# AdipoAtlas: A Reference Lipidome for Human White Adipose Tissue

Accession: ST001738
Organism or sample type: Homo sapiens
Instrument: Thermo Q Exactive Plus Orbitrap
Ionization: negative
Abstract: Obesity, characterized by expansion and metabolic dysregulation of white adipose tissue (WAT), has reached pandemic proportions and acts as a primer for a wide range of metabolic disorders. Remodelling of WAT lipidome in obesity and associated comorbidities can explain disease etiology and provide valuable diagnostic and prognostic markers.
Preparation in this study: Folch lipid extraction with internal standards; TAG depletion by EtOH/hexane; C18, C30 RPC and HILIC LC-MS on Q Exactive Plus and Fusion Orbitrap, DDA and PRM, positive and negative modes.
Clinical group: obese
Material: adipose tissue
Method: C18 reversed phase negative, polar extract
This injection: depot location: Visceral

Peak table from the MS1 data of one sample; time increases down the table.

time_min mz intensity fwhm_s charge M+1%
4.94 289.181 4.1e4 10 - -
4.95 414.244 8.1e4 12 1 33
4.96 249.149 1.4e5 10 1 17
4.96 226.963 7.8e4 396 - -
4.97 288.936 9.5e4 3 - -
5.02 386.249 4.3e4 11 - -
5.02 257.212 4.0e4 10 - -
5.03 422.327 4.1e4 8 1 27
5.06 321.243 4.2e4 11 - -
5.07 356.924 4.9e4 89 - -
5.07 345.228 4.4e4 9 - -
5.08 242.943 9.7e5 144 - -
5.08 288.936 1.0e5 6 1 15
5.08 257.176 5.5e4 11 - -
5.09 500.278 2.5e5 12 1 31
5.09 588.330 2.3e5 12 1 32
5.10 294.953 1.5e5 98 - -
5.10 439.225 1.1e5 11 1 27
5.10 385.140 9.7e4 10 1 22
5.10 568.265 4.1e4 8 - -
5.15 206.972 8.5e5 6 - -
5.19 632.318 6.7e4 13 1 32
5.20 564.330 5.6e5 13 1 28
5.20 288.936 1.0e5 15 - -
5.21 295.228 7.7e4 16 1 26
5.22 362.237 5.7e4 8 1 28
5.23 178.978 1.1e6 4 - -
5.25 347.171 8.0e4 8 - -
5.26 206.972 7.9e5 4 - -
5.26 476.278 9.8e4 11 - -
5.29 264.160 3.9e5 31 1 18
5.31 415.225 1.0e5 11 - -
5.32 242.943 9.7e5 9 - -
5.32 475.174 5.0e4 12 - -
5.32 178.978 1.2e6 19 - -
5.32 339.200 1.2e6 16 1 20
5.32 407.187 1.4e5 17 1 22
5.32 309.186 4.0e4 10 - -
5.36 206.972 7.5e5 4 - -
5.37 205.839 6.9e4 72 - -
